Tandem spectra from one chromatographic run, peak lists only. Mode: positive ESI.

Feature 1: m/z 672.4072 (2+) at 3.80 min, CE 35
133.085; 1000 | 173.459; 900 | 147.358; 856 | 655.379; 842 | 147.369; 635 | 319.184; 554 | 322.334; 550 | 147.377; 545 | 1124.245; 541 | 278.713; 533 | 357.016; 525 | 1063.745; 523 | 147.350; 492 | 147.339; 483 | 268.848; 464 | 230.928; 424 | 153.074; 371 | 137.213; 360 | 120.902; 321

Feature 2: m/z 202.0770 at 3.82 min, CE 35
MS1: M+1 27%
202.077; 1000 | 142.158; 146 | 160.060; 59 | 55.054; 37

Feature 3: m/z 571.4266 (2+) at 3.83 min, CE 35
133.085; 1000 | 173.460; 787 | 177.111; 474 | 563.413; 290 | 199.626; 248 | 221.639; 232 | 134.088; 204 | 221.137; 195 | 373.675; 194 | 117.090; 183 | 266.004; 161 | 271.224; 157 | 265.506; 156 | 713.601; 153 | 741.454; 141 | 640.208; 140 | 504.176; 137 | 411.248; 137 | 312.466; 132 | 440.837; 126 | 202.264; 124 | 153.413; 124 | 369.370; 120 | 153.420; 113 | 149.206; 106 | 188.333; 105 | 157.854; 104 | 143.060; 101 | 109.215; 100 | 133.005; 95

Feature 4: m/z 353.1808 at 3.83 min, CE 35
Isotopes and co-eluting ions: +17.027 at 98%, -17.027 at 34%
126.054; 1000 | 282.144; 996 | 266.791; 918 | 103.934; 883 | 240.206; 874 | 343.275; 775 | 120.124; 749

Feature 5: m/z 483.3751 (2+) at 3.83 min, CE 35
173.459; 1000 | 133.085; 516 | 177.111; 208 | 199.124; 207 | 283.174; 143 | 202.856; 141 | 284.178; 135 | 299.215; 135 | 830.924; 131 | 867.380; 130 | 838.497; 129 | 209.911; 127 | 728.302; 127 | 676.862; 123 | 410.452; 122 | 176.497; 114 | 236.669; 113 | 164.310; 101 | 106.171; 80 | 104.914; 79 | 101.140; 69 | 106.594; 69 | 104.588; 68 | 106.119; 65

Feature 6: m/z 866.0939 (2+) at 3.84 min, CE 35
173.459; 1000 | 173.468; 179 | 866.094; 178 | 177.112; 141 | 823.060; 134 | 440.249; 121 | 364.287; 108 | 198.534; 107 | 462.098; 105 | 196.452; 105 | 392.451; 101 | 791.738; 100 | 238.833; 100

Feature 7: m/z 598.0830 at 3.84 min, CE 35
89.059; 1000 | 511.057; 275 | 215.077; 255 | 530.422; 251 | 177.112; 226 | 75.973; 216 | 92.104; 210 | 168.882; 209 | 120.003; 205 | 149.105; 202

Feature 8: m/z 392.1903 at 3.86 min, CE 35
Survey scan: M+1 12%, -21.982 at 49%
392.190; 1000 | 374.179; 68 | 68.966; 34 | 154.163; 28 | 208.105; 28 | 265.868; 24 | 212.024; 24

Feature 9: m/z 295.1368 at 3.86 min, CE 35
295.136; 1000 | 180.152; 730 | 232.857; 678 | 250.116; 605

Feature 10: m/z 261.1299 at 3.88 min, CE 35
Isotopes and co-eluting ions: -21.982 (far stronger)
261.130; 1000 | 87.096; 315 | 57.914; 298 | 99.033; 296 | 258.735; 290 | 255.116; 270

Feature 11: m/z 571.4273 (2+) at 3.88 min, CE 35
133.085; 1000 | 177.111; 365 | 173.459; 296 | 767.453; 196 | 715.926; 174 | 221.138; 172 | 519.884; 169 | 599.525; 168 | 1043.874; 159 | 1028.849; 159 | 438.950; 159 | 478.680; 158 | 561.712; 148 | 201.232; 139 | 268.595; 136 | 161.290; 133 | 178.836; 128 | 134.089; 127 | 174.372; 123 | 143.490; 121 | 145.814; 112 | 113.058; 105 | 117.222; 94 | 107.689; 91 | 108.153; 91 | 114.053; 82

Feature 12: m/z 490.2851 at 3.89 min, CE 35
89.059; 1000 | 263.230; 842 | 116.069; 837 | 129.982; 778

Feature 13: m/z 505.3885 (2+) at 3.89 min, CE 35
136.075; 1000 | 133.085; 666 | 223.107; 495 | 195.112; 456 | 362.221; 304 | 177.111; 292 | 147.359; 236 | 251.102; 201 | 447.223; 192 | 221.137; 191 | 457.207; 184 | 147.369; 176 | 173.463; 175 | 147.349; 169 | 475.218; 165 | 147.338; 155 | 312.154; 142 | 920.552; 141 | 197.127; 141 | 860.666; 139 | 678.955; 136 | 553.054; 136 | 547.330; 136 | 429.214; 131 | 912.420; 126 | 252.378; 122 | 458.885; 115 | 243.150; 109 | 181.515; 101 | 147.388; 101 | 193.454; 100 | 204.414; 96 | 147.378; 88 | 140.875; 85 | 115.587; 82 | 141.751; 79

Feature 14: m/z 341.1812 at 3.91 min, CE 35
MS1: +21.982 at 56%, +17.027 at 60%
173.465; 1000 | 173.455; 507 | 129.102; 311 | 80.698; 266 | 106.256; 238 | 67.728; 229 | 147.888; 226 | 79.613; 217 | 167.378; 215 | 264.680; 208

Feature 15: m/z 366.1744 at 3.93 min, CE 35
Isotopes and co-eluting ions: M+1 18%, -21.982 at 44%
366.174; 1000 | 348.161; 37 | 321.150; 31 | 250.116; 26 | 85.074; 23 | 165.921; 23 | 291.952; 22 | 130.030; 22 | 71.016; 22

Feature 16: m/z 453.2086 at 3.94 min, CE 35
453.209; 1000 | 449.346; 631 | 239.177; 529 | 163.170; 504

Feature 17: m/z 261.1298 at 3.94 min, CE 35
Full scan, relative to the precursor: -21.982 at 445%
261.130; 1000 | 154.976; 284 | 100.119; 267 | 246.144; 260 | 68.917; 250 | 193.969; 243 | 66.053; 233

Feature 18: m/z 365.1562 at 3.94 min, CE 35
357.794; 1000 | 66.091; 984 | 349.662; 964 | 84.920; 925

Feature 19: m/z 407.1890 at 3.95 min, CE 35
407.189; 1000 | 226.043; 240 | 110.982; 218 | 373.803; 203 | 86.922; 202

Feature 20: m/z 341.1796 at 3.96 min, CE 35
129.102; 1000 | 72.080; 923 | 235.038; 721 | 130.026; 532 | 197.930; 503

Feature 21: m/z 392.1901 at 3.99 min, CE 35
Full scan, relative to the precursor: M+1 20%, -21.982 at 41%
392.190; 1000 | 374.179; 55 | 347.168; 54 | 236.136; 23 | 340.955; 18 | 118.932; 14

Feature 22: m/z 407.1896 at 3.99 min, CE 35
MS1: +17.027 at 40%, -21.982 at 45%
407.189; 1000 | 74.101; 206 | 369.651; 203 | 179.821; 199 | 224.788; 192 | 383.473; 190 | 401.192; 189 | 193.895; 188 | 151.199; 186 | 370.172; 180 | 194.804; 176

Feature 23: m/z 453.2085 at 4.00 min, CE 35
453.208; 1000 | 80.035; 577 | 66.974; 537 | 244.947; 516 | 418.244; 515 | 89.059; 477

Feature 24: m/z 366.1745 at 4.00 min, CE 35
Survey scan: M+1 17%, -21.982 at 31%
366.174; 1000 | 348.162; 59 | 250.115; 31 | 139.144; 24 | 326.958; 24 | 76.956; 24 | 71.876; 22 | 147.927; 22 | 101.039; 22 | 73.091; 21

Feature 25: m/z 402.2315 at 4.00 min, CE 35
89.059; 1000 | 92.884; 620 | 144.907; 598 | 185.864; 512 | 118.083; 500

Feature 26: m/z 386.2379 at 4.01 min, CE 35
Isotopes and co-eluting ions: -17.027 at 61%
173.456; 1000 | 173.466; 513 | 206.147; 332 | 64.274; 303 | 111.762; 275 | 77.519; 273 | 196.589; 250 | 112.727; 241 | 72.929; 240 | 64.846; 239 | 64.261; 232 | 90.792; 230 | 81.360; 229 | 74.796; 227 | 64.839; 221 | 75.001; 218 | 119.718; 217 | 173.497; 214 | 89.405; 214

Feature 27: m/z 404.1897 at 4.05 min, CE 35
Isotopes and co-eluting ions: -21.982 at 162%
173.457; 1000 | 173.466; 314 | 123.529; 136 | 254.483; 133 | 228.405; 131 | 156.085; 127 | 185.740; 125 | 391.053; 124 | 340.000; 124 | 149.601; 123 | 68.802; 121 | 193.568; 112

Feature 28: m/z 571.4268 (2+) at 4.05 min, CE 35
133.085; 1000 | 177.111; 513 | 173.461; 354 | 221.138; 264 | 290.479; 219 | 905.694; 205 | 636.247; 201 | 385.727; 187 | 261.465; 184 | 232.929; 180 | 178.115; 177 | 856.591; 177 | 541.860; 175 | 182.839; 170 | 219.923; 163 | 393.447; 159 | 165.535; 155 | 134.089; 153 | 145.007; 135 | 113.275; 135 | 137.946; 130 | 117.090; 130 | 118.698; 126 | 143.047; 120 | 111.283; 114 | 111.581; 106

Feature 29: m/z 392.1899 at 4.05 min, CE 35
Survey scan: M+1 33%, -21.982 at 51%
392.190; 1000 | 173.459; 160 | 147.359; 140 | 147.349; 108 | 147.370; 102 | 330.130; 87 | 63.493; 82 | 82.482; 80 | 68.172; 77 | 79.365; 75 | 146.374; 70 | 149.173; 68 | 373.474; 68 | 147.415; 65 | 147.340; 65 | 82.373; 65 | 66.203; 62 | 147.389; 62 | 147.379; 58

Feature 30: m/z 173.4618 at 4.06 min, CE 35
173.459; 1000 | 73.328; 240 | 57.266; 239 | 68.760; 228 | 54.294; 227 | 80.035; 223 | 133.668; 221 | 56.119; 220 | 65.298; 214 | 59.929; 213 | 62.919; 203

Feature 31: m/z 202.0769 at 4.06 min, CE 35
202.077; 1000 | 173.460; 236 | 75.811; 29 | 113.532; 29 | 117.153; 28 | 66.459; 28 | 62.381; 27 | 57.524; 26 | 55.783; 26 | 67.575; 25

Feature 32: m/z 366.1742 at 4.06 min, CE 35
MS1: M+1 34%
366.174; 1000 | 131.993; 120 | 109.041; 119 | 314.217; 114

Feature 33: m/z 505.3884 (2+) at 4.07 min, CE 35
133.085; 1000 | 177.111; 579 | 173.456; 456 | 173.465; 344 | 221.137; 304 | 362.222; 229 | 834.197; 205 | 492.277; 200 | 559.241; 186 | 297.240; 183 | 422.411; 180 | 252.079; 179 | 331.833; 178 | 497.380; 172 | 403.376; 172 | 317.518; 172 | 381.641; 164 | 150.844; 159 | 152.163; 140 | 128.647; 136 | 144.087; 134 | 122.080; 121 | 104.443; 89

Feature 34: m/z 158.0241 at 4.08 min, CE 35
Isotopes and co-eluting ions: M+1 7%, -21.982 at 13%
94.026; 1000 | 143.073; 275 | 92.996; 246 | 96.913; 243 | 146.966; 205

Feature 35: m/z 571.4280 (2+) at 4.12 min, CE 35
133.085; 1000 | 177.111; 712 | 173.463; 595 | 221.137; 324 | 362.678; 267 | 431.781; 263 | 258.974; 262 | 596.360; 251 | 173.455; 240 | 233.262; 187 | 195.296; 179 | 124.271; 177 | 120.512; 173 | 129.950; 159 | 130.167; 148 | 109.606; 133

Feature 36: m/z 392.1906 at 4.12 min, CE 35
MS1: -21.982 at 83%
392.190; 1000 | 120.080; 250 | 330.733; 188 | 124.897; 165 | 178.877; 155 | 95.075; 147 | 349.195; 144 | 289.196; 143 | 94.092; 134 | 69.084; 127

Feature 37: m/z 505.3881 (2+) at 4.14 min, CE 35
133.085; 1000 | 362.222; 376 | 173.462; 329 | 147.357; 228 | 704.135; 226 | 177.111; 224 | 147.338; 221 | 221.138; 208 | 147.367; 206 | 147.347; 192 | 265.164; 182 | 294.838; 169 | 250.292; 168 | 721.594; 165 | 240.322; 145 | 191.398; 141 | 144.103; 140 | 147.377; 138 | 129.392; 136 | 198.013; 127 | 125.192; 118 | 153.427; 116 | 135.722; 113 | 137.341; 113 | 116.064; 112 | 105.796; 111 | 106.319; 109 | 119.582; 104 | 114.793; 96 | 102.067; 87

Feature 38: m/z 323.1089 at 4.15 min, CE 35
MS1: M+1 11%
323.109; 1000 | 262.258; 46 | 220.227; 45 | 70.958; 34

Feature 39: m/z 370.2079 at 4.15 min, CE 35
227.127; 1000 | 121.064; 658 | 70.065; 612 | 71.085; 498 | 165.090; 423 | 140.081; 401 | 89.059; 372 | 115.086; 327 | 367.670; 314 | 128.025; 308

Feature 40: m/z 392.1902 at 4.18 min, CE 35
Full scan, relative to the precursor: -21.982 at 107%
392.190; 1000 | 71.085; 84 | 156.899; 80 | 106.879; 72 | 194.089; 70

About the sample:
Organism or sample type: Homo sapiens
Instrument: Obitrap ID-X Tribrid
Clinical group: deceased body donor
Time: 2-10 days (fresh, pre-placement)
Material: tibial bone
Decomposition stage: Fresh
Method: HILIC, positive ESI, metabolomics
Dataset: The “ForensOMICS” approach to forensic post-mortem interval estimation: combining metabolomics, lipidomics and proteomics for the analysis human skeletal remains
